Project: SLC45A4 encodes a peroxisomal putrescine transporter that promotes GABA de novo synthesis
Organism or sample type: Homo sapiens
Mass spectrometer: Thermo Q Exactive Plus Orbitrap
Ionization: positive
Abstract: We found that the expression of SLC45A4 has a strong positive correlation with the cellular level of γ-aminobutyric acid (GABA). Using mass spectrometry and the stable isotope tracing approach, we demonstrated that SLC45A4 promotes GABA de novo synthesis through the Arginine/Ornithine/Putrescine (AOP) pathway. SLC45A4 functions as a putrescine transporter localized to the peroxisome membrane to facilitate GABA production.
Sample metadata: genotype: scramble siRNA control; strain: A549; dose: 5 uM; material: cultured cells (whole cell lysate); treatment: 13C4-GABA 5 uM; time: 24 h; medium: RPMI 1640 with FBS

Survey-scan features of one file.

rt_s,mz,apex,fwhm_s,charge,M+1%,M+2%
403,656.912,2.3e5,4,-,-,-
403,660.962,2.1e5,7,-,-,-
403,698.903,1.4e5,4,-,-,-
403,494.958,1.3e5,3,-,-,-
403,711.945,1.2e5,3,-,-,-
403,520.918,1.1e5,7,-,-,-
403,444.983,8.4e4,3,-,-,-
403,551.936,2.6e5,5,-,-,-
403,308.933,2.0e5,9,-,-,-
403,580.956,1.6e5,5,-,-,-
403,569.968,1.5e5,6,-,-,-
403,186.915,1.4e5,5,-,-,-
403,762.981,1.3e5,5,-,-,-
403,779.915,2.8e5,3,-,-,-
403,727.435,2.5e5,8,2,65,-
403,104.959,2.4e5,5,-,-,-
403,943.921,2.0e5,9,-,-,-
403,658.963,2.0e5,6,-,-,-
403,604.920,1.9e5,6,-,-,-
403,541.950,1.7e5,12,-,-,-
403,563.430,1.3e5,6,-,-,-
403,444.959,1.1e5,8,-,-,-
403,719.927,1.1e5,4,-,-,-
403,353.975,9.0e4,2,-,-,-
403,408.342,8.3e4,2,-,-,-
404,498.954,2.6e5,8,-,-,-
404,574.909,2.6e5,5,-,-,-
404,492.907,2.1e5,6,-,-,-
404,728.914,2.1e5,9,-,-,-
404,809.437,1.8e5,6,-,-,-
404,739.415,1.7e5,4,-,-,-
404,627.890,1.2e5,6,-,-,-
404,189.969,1.1e5,10,-,-,-
404,608.934,1.1e5,4,-,-,-
404,974.921,8.9e4,2,-,-,-
404,434.970,7.2e4,6,-,-,-
404,820.916,2.6e5,6,2,51,-
404,615.910,2.5e5,6,-,-,-
404,486.289,2.2e5,4,-,-,-
404,469.934,1.9e5,2,-,-,-
404,242.962,1.9e5,8,-,-,-
404,413.007,1.6e5,6,-,-,-
404,739.904,1.6e5,4,-,-,-
404,534.897,1.4e5,5,-,-,-
404,261.131,1.2e5,16,-,-,-
404,670.943,1.0e5,3,-,-,-
404,526.932,9.0e4,3,-,-,-
404,390.935,8.9e4,7,-,-,-
404,752.946,8.8e4,2,-,-,-
404,84.045,8.5e4,2,-,-,-
404,600.968,2.9e5,10,-,-,-
404,510.936,2.7e5,8,-,-,-
404,481.915,2.1e5,7,-,-,-
404,576.960,2.0e5,3,-,-,-
404,870.936,1.9e5,7,-,-,-
404,645.432,1.8e5,7,-,-,-
404,872.915,1.3e5,6,-,-,-
404,862.420,1.0e5,6,-,-,-
404,543.941,7.9e4,1,-,-,-
404,184.888,7.1e4,3,-,-,-
404,750.894,2.2e5,4,-,-,-
404,412.011,2.1e5,10,-,-,-
404,535.958,1.9e5,8,-,-,-
404,604.431,1.6e5,9,-,-,-
404,500.305,1.4e5,7,-,-,-
404,952.937,1.4e5,8,-,-,-
404,874.892,1.3e5,5,-,-,-
404,187.078,1.3e5,6,-,-,-
404,132.003,1.1e5,2,-,-,-
404,92.037,8.6e4,2,-,-,-
405,646.910,2.2e5,7,-,-,-
405,511.926,1.2e5,5,-,-,-
405,616.412,1.2e5,2,-,-,-
405,159.659,1.0e5,3,-,-,-
405,790.912,1.0e5,6,-,-,-
405,493.896,8.9e4,4,-,-,-
405,720.918,7.7e4,4,-,-,-
405,308.990,7.1e4,4,-,-,-
405,252.952,5.8e4,2,-,-,-
405,668.892,1.4e5,6,-,-,-
405,250.177,1.2e5,10,-,-,-
405,708.910,1.1e5,6,-,-,-
405,792.890,1.0e5,5,-,-,-
405,190.002,8.8e4,3,-,-,-
405,740.893,7.5e4,2,-,-,-
405,812.894,7.2e4,6,-,-,-
405,520.966,6.0e4,2,-,-,-
405,408.308,2.3e5,14,-,-,-
405,833.889,1.1e5,2,-,-,-
405,648.890,1.0e5,6,-,-,-
405,519.968,1.0e5,5,-,-,-
406,586.889,2.0e5,6,-,-,-
406,482.905,1.7e5,7,-,-,-
406,602.947,1.6e5,8,-,-,-
406,399.177,1.3e5,3,-,-,-
406,459.948,9.6e4,6,-,-,-
406,576.017,9.3e4,3,-,-,-
406,730.891,7.8e4,3,-,-,-
406,788.933,2.3e5,7,-,-,-
406,504.886,1.4e5,7,-,-,-
406,575.897,1.3e5,3,-,-,-
406,331.208,1.2e5,14,-,-,-
406,333.955,1.2e5,7,-,-,-
406,363.954,9.7e4,8,-,-,-
406,174.081,7.6e4,10,-,-,-
406,346.989,6.9e4,4,-,-,-
406,522.923,2.1e5,8,-,-,-
406,438.941,1.9e5,7,-,-,-
406,450.948,1.6e5,5,-,-,-
406,304.007,1.4e5,14,-,-,-
406,645.935,1.3e5,6,-,-,-
406,598.974,9.6e4,4,-,-,-
407,362.956,2.3e5,11,-,-,-
407,413.265,1.9e5,11,1,31,-
407,466.979,1.9e5,7,-,-,-
407,462.902,1.9e5,6,-,-,-
407,400.902,1.9e5,5,-,-,-
407,438.916,1.8e5,6,-,-,-
407,165.001,1.7e5,21,-,-,-
407,564.908,1.6e5,7,-,-,-
407,544.905,1.3e5,8,-,-,-
407,274.936,1.3e5,9,-,-,-
407,281.951,1.3e5,12,-,-,-
407,546.881,1.1e5,6,-,-,-
407,710.888,8.9e4,2,-,-,-
407,650.869,8.6e4,2,-,-,-
407,484.884,8.4e4,5,-,-,-
407,225.109,8.2e4,9,-,-,-
407,535.887,6.5e4,2,-,-,-
407,532.951,2.7e5,11,-,-,-
407,248.004,2.6e5,12,-,-,-
407,626.908,1.8e5,7,-,-,-
407,422.884,1.3e5,6,-,-,-
407,323.002,1.3e5,12,-,-,-
407,356.912,1.1e5,8,-,-,-
407,262.112,1.0e5,9,-,-,-
407,490.940,9.3e4,6,-,-,-
407,465.206,8.4e4,8,-,-,-
407,281.164,6.3e4,2,-,-,-
407,628.885,1.4e5,5,-,-,-
407,327.349,1.0e5,20,-,-,-
407,340.881,9.7e4,4,-,-,-
407,526.882,9.3e4,4,-,-,-
408,249.001,2.9e5,11,-,-,-
408,212.935,1.2e5,7,-,-,-
408,348.977,8.0e4,6,-,-,-
408,263.984,2.6e5,17,-,-,-
408,157.083,2.1e5,13,-,-,-
408,802.919,5.8e4,1,-,-,-
408,304.248,5.7e4,3,-,-,-
408,233.078,2.1e5,12,-,-,-
408,524.902,1.2e5,7,-,-,-
408,402.881,1.2e5,5,-,-,-
408,358.918,1.1e5,7,-,-,-
408,486.863,6.8e4,3,-,-,-
408,572.942,6.4e4,2,-,-,-
408,288.944,6.2e4,4,-,-,-
408,548.862,5.6e4,3,-,-,-
408,279.101,5.6e4,7,-,-,-
408,370.947,5.2e4,2,-,-,-
408,315.177,5.2e4,8,-,-,-
408,239.088,1.4e5,12,-,-,-
408,104.959,1.3e5,3,-,-,-
408,313.234,1.3e5,11,-,-,-
408,129.052,1.2e5,8,-,-,-
408,252.928,1.2e5,5,-,-,-
408,168.099,8.4e4,6,-,-,-
408,266.974,8.3e4,9,-,-,-
408,129.649,6.4e4,6,-,-,-
408,132.003,4.7e4,1,-,-,-
409,549.055,2.3e5,4,-,-,-
409,282.949,1.2e5,10,-,-,-
409,468.055,8.4e4,4,-,-,-
409,159.659,7.7e4,4,-,-,-
409,658.977,6.6e4,1,-,-,-
409,737.021,6.5e4,2,-,-,-
409,464.881,5.6e4,3,-,-,-
409,380.899,2.2e5,5,-,-,-
409,573.017,1.7e5,4,-,-,-
409,655.019,1.4e5,2,-,-,-
409,239.977,1.3e5,15,-,-,-
409,553.014,1.3e5,4,-,-,-
409,208.025,1.3e5,23,-,-,-
409,240.999,1.0e5,25,-,-,-
409,574.995,1.0e5,5,-,-,-
409,269.208,1.0e5,9,-,-,-
409,514.976,8.9e4,3,-,-,-
409,384.043,6.3e4,3,-,-,-
409,305.051,5.5e4,4,-,-,-
409,144.927,2.7e5,9,-,-,-
409,491.013,1.9e5,4,-,-,-
409,551.036,1.7e5,3,-,-,-
409,140.068,1.4e5,7,-,-,-
409,631.057,9.6e4,4,-,-,-
409,449.003,6.3e4,3,-,-,-
409,649.001,6.0e4,3,-,-,-
409,213.109,5.9e4,6,-,-,-
409,274.170,5.9e4,8,-,-,-
410,223.008,1.8e5,26,-,-,-
410,302.040,1.7e5,5,-,-,-
410,576.975,7.3e4,4,-,-,-
410,656.997,7.3e4,2,-,-,-
410,225.997,7.0e4,21,-,-,-
410,142.051,2.0e5,6,-,-,-
410,219.031,1.1e5,6,-,-,-
410,556.972,1.1e5,6,-,-,-
410,469.032,1.1e5,4,-,-,-
410,445.057,1.0e5,7,-,-,-
410,543.038,9.9e4,5,-,-,-
410,176.029,9.3e4,7,-,-,-
410,425.041,8.7e4,4,-,-,-
410,471.011,8.7e4,4,-,-,-
410,494.972,8.2e4,5,-,-,-
410,492.992,7.7e4,5,-,-,-
410,336.089,6.6e4,4,-,-,-
410,527.061,5.7e4,3,-,-,-
410,607.064,5.4e4,2,-,-,-
410,350.969,2.3e5,5,-,-,-
410,367.000,2.2e5,6,-,-,-
410,196.619,1.4e5,4,-,-,-
410,176.040,1.4e5,5,-,-,-
410,371.143,1.3e5,2,-,-,-
410,207.027,1.2e5,8,-,-,-
410,554.993,9.1e4,4,-,-,-
410,326.001,7.5e4,6,-,-,-
410,218.025,5.9e4,8,-,-,-
410,210.164,5.6e4,5,-,-,-
410,585.083,4.2e4,2,-,-,-
411,307.005,1.1e5,7,-,-,-
411,501.101,1.0e5,4,-,-,-
411,558.951,8.7e4,4,-,-,-
411,145.097,7.6e4,57,-,-,-
411,223.048,6.5e4,6,-,-,-
411,461.035,2.8e5,8,-,-,-
411,170.032,2.1e5,4,-,-,-
411,135.016,1.6e5,7,-,-,-
411,412.969,1.5e5,6,-,-,-
411,216.128,8.0e4,13,-,-,-
411,105.027,7.0e4,6,-,-,-
411,178.027,4.4e4,6,-,-,-
411,138.044,2.7e5,6,-,-,-
411,410.990,2.5e5,6,-,-,-
411,180.067,1.2e5,7,-,-,-
411,260.030,1.0e5,5,-,-,-
411,289.031,1.0e5,5,-,-,-
411,587.062,6.7e4,4,-,-,-
411,241.973,6.5e4,11,-,-,-
411,503.080,5.5e4,5,-,-,-
411,525.062,5.2e4,2,-,-,-
411,456.932,4.6e4,2,-,-,-
411,409.311,4.1e4,3,-,-,-
412,183.691,2.3e5,4,2,24,-
412,464.307,1.3e5,8,-,-,-
412,479.326,1.0e5,9,-,-,-
412,421.077,9.7e4,6,-,-,-
412,134.019,8.3e4,7,-,-,-
412,220.046,8.0e4,6,-,-,-
412,237.017,6.9e4,7,-,-,-
412,78.956,6.6e4,17,-,-,-
412,265.176,6.0e4,20,-,-,-
412,343.039,5.8e4,6,-,-,-
412,434.951,5.1e4,3,-,-,-
412,266.174,4.1e4,43,-,-,-
412,419.098,2.5e5,5,-,-,-
412,295.084,1.9e5,6,-,-,-
412,445.039,1.0e5,5,-,-,-
412,401.049,6.5e4,8,-,-,-
412,189.073,6.4e4,19,-,-,-
412,390.987,6.0e4,2,-,-,-
412,253.079,5.6e4,5,-,-,-
412,613.002,4.7e4,4,-,-,-
412,363.055,2.6e5,11,-,-,-
412,155.015,1.8e5,9,-,-,-
412,443.059,1.8e5,6,-,-,-
412,377.087,1.6e5,6,-,-,-
412,204.226,1.5e5,24,-,-,-
412,205.068,7.6e4,12,-,-,-
412,577.086,6.2e4,5,-,-,-
412,224.018,4.6e4,13,-,-,-
412,467.020,4.3e4,3,-,-,-
412,237.994,4.1e4,5,-,-,-
412,270.042,4.0e4,5,-,-,-
413,254.086,1.5e5,6,-,-,-
413,231.254,1.3e5,21,-,-,-
413,247.140,1.1e5,7,-,-,-
413,589.041,8.5e4,6,-,-,-
413,505.059,7.0e4,5,-,-,-
413,167.657,6.9e4,11,-,-,-
413,112.023,6.5e4,8,-,-,-
413,107.622,4.9e4,6,-,-,-
413,529.021,4.6e4,4,-,-,-
413,84.081,4.4e4,21,-,-,-
413,184.971,3.4e4,1,-,-,-
413,107.120,2.7e5,14,-,-,-
413,495.084,1.3e5,10,-,-,-
413,91.775,9.3e4,6,-,-,-
413,591.021,9.1e4,5,-,-,-
413,453.146,7.7e4,6,-,-,-
413,232.657,7.5e4,11,-,-,-
413,257.056,7.1e4,11,-,-,-
413,296.023,5.6e4,12,-,-,-
413,257.135,3.5e4,5,-,-,-
413,129.139,2.6e5,20,-,-,-
413,133.074,1.8e5,8,-,-,-
413,397.104,1.1e5,13,-,-,-
413,154.047,1.1e5,7,-,-,-
413,130.123,1.0e5,16,-,-,-
413,315.002,6.7e4,7,-,-,-
413,193.983,5.4e4,8,-,-,-
413,423.057,3.7e4,2,-,-,-
414,153.991,2.6e5,8,-,-,-
414,175.119,1.6e5,16,-,-,-
414,339.074,8.4e4,6,-,-,-
414,364.056,4.4e4,11,-,-,-
414,223.173,3.4e4,3,-,-,-
414,159.185,2.6e5,18,-,-,-
414,235.993,1.0e5,9,-,-,-
414,529.132,5.5e4,4,-,-,-
414,330.072,3.4e4,5,-,-,-
414,90.055,2.7e5,11,-,-,-
414,115.619,1.1e5,16,-,-,-
414,444.378,6.0e4,8,-,-,-
414,519.044,4.4e4,3,-,-,-
414,238.993,3.3e4,3,-,-,-
415,413.081,1.5e5,10,-,-,-
415,211.017,1.2e5,10,-,-,-
415,282.053,6.6e4,17,-,-,-
415,360.323,5.1e4,5,-,-,-
415,193.045,1.2e5,12,-,-,-
415,283.049,7.3e4,17,-,-,-
415,479.107,6.9e4,13,-,-,-
415,259.070,6.5e4,15,-,-,-
415,200.050,6.0e4,11,-,-,-
415,309.096,5.5e4,11,-,-,-
415,233.037,4.8e4,13,-,-,-
415,371.070,3.8e4,3,-,-,-
415,157.170,3.4e4,4,-,-,-
415,315.101,2.0e5,14,-,-,-
415,177.067,8.1e4,15,-,-,-
415,249.075,4.9e4,6,-,-,-
416,240.076,2.5e5,16,-,-,-
416,136.103,1.9e5,11,-,-,-
416,275.048,1.6e5,14,-,-,-
416,252.044,5.6e4,8,-,-,-
416,234.995,5.2e4,8,-,-,-
416,453.073,4.5e4,5,-,-,-
416,157.133,3.8e4,56,-,-,-
416,419.274,1.3e5,7,-,-,-
416,409.191,5.2e4,12,-,-,-
416,213.013,5.1e4,8,-,-,-
416,431.152,3.6e4,3,-,-,-
416,331.078,2.8e5,13,-,-,-
416,234.071,1.7e5,15,-,-,-
416,333.197,4.7e4,9,-,-,-
416,316.102,3.8e4,5,-,-,-
417,126.022,1.1e5,18,-,-,-
417,290.102,1.0e5,9,-,-,-
417,232.999,1.0e5,11,-,-,-
417,322.196,5.1e4,11,-,-,-
417,273.188,4.1e4,2,-,-,-
417,124.112,9.5e4,29,-,-,-
417,150.105,4.5e4,14,-,-,-
417,245.166,3.6e4,8,-,-,-
417,315.177,3.3e4,3,-,-,-
417,211.012,2.6e5,21,-,-,-
417,218.094,2.0e5,15,-,-,-
417,165.138,9.5e4,15,-,-,-
417,194.117,9.4e4,295,-,-,-
417,437.223,8.0e4,9,-,-,-
417,100.087,7.6e4,27,-,-,-
417,95.048,6.8e4,6,-,-,-
417,206.138,4.1e4,4,-,-,-
417,321.044,4.0e4,4,-,-,-
417,242.073,3.8e4,10,-,-,-
418,455.291,2.2e5,12,-,-,-
418,147.162,5.9e4,19,-,-,-
418,266.974,4.2e4,10,-,-,-
418,392.347,3.7e4,5,-,-,-
418,348.978,3.3e4,17,-,-,-
418,116.071,1.3e5,49,-,-,-
418,371.197,5.2e4,9,-,-,-
418,188.195,4.3e4,10,-,-,-
418,253.066,4.2e4,10,-,-,-
418,184.971,3.7e4,10,-,-,-
418,201.047,7.1e4,13,-,-,-
418,237.088,5.1e4,15,-,-,-
418,141.066,3.6e4,7,-,-,-
418,577.086,3.3e4,3,-,-,-
419,337.022,1.3e5,17,-,-,-
419,134.117,1.0e5,47,-,-,-
419,456.294,6.4e4,11,-,-,-
419,274.170,3.5e4,2,-,-,-
419,117.066,3.2e4,4,-,-,-
419,118.061,9.8e4,7,-,-,-
419,235.012,5.0e4,17,-,-,-
419,178.637,3.8e4,11,-,-,-
419,229.962,3.4e4,5,-,-,-
419,159.970,3.4e4,18,-,-,-
419,216.629,9.9e4,15,-,-,-
419,85.077,6.4e4,65,-,-,-
